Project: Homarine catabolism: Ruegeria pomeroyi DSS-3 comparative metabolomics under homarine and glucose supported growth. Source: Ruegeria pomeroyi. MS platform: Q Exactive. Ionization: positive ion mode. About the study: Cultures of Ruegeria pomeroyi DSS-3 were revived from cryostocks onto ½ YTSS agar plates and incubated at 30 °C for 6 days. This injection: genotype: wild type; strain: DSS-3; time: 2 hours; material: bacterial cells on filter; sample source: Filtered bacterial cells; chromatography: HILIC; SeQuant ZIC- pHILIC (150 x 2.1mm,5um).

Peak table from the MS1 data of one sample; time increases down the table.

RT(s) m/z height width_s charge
140 299.1007 4.0e4 23 -
140 62.9825 2.9e4 70 -
140 258.2793 1.7e4 28 -
140 245.0956 1.6e4 47 -
141 126.0915 2.2e4 73 -
141 87.0447 2.0e4 16 -
141 282.1191 1.7e4 19 -
141 97.9919 1.6e4 17 -
142 186.0763 2.1e4 12 -
142 154.0444 2.0e4 33 -
142 120.0908 1.5e4 41 -
143 144.0656 6.4e4 72 -
143 321.1655 2.3e4 13 -
144 193.0948 3.6e4 29 -
144 121.0400 3.0e4 14 -
144 106.0753 1.8e4 10 -
144 128.9537 4.6e4 33 -
144 334.1610 1.9e4 11 -
144 300.0926 1.8e4 21 -
144 622.3067 1.7e4 14 -
145 166.0500 2.2e4 36 -
145 144.9275 2.1e4 49 -
145 115.1233 1.7e4 42 -
146 165.0660 1.8e4 10 -
147 445.1650 2.8e4 36 -
148 201.2407 1.6e5 50 -
148 133.0636 2.5e4 44 -
149 170.9700 2.4e4 16 -
151 85.0766 1.6e5 4 -
151 278.9032 2.5e4 37 -
153 96.0449 1.4e5 16 -
153 120.0658 2.3e4 27 -
154 153.0911 1.9e4 39 -
154 250.1783 1.8e4 58 -
155 62.0608 1.5e5 22 -
156 152.0474 4.3e4 232 -
156 89.0352 3.5e4 157 -
157 139.0503 4.0e4 11 -
161 127.0729 6.7e4 57 -
161 144.0808 1.6e4 26 -
162 88.0763 1.6e5 20 -
162 81.0454 1.1e5 18 -
162 112.0622 6.1e4 12 -
162 146.0812 5.1e4 13 -
162 226.0533 1.6e4 36 -
164 101.0602 1.7e4 31 -
164 133.0636 1.8e4 14 -
164 212.1646 1.6e4 47 -
165 60.0452 2.0e5 178 -
165 151.0915 2.5e4 19 -
167 162.1108 2.1e4 22 -
168 244.1909 1.7e4 39 -
169 158.0965 1.6e4 18 -
170 81.0454 1.1e5 7 -
170 91.0508 8.2e4 190 -
170 115.0695 2.3e4 19 -
170 438.3792 1.9e4 129 -
170 302.1474 1.7e4 149 -
173 97.0401 1.3e5 21 -
173 202.2167 1.8e4 40 -
174 106.0656 1.6e4 39 -
175 284.1243 1.7e4 18 -
176 62.0608 1.3e5 13 -
176 84.0644 1.0e5 24 -
177 168.0962 2.9e4 28 -
178 81.0454 1.2e5 6 -
178 167.0929 4.9e4 27 -
178 538.1637 2.0e4 128 -
178 73.0655 1.7e4 28 -
178 137.0823 1.6e4 19 -
180 88.0763 1.5e5 12 -
181 69.0455 6.2e4 25 -
181 397.2698 2.8e4 69 -
182 474.8938 2.6e4 42 -
182 209.1538 1.6e4 56 -
185 175.0393 5.5e4 20 -
185 98.9847 3.6e4 88 -
185 141.0470 1.6e4 8 -
186 216.0664 5.0e4 22 -
186 153.0574 2.5e4 13 -
187 131.0755 9.6e4 14 -
187 109.1016 2.4e4 47 -
187 335.1577 1.7e4 30 -
188 139.0504 3.8e4 55 -
188 257.0632 3.0e4 17 -
188 552.8710 2.1e4 23 -
190 133.0635 2.4e4 17 -
192 121.1015 1.6e4 11 -
192 211.1077 1.6e4 24 -
193 300.1693 1.9e4 26 -
195 218.2116 1.8e4 67 -
195 317.1919 1.8e4 164 -
195 84.0814 1.7e4 84 -
196 133.0634 2.2e4 7 -
196 186.1854 1.5e4 50 -
197 95.0245 1.4e5 108 -
197 62.0608 1.3e5 15 -
199 97.0765 1.9e5 4 -
199 140.0819 1.8e5 16 -
199 110.0717 1.6e5 4 -
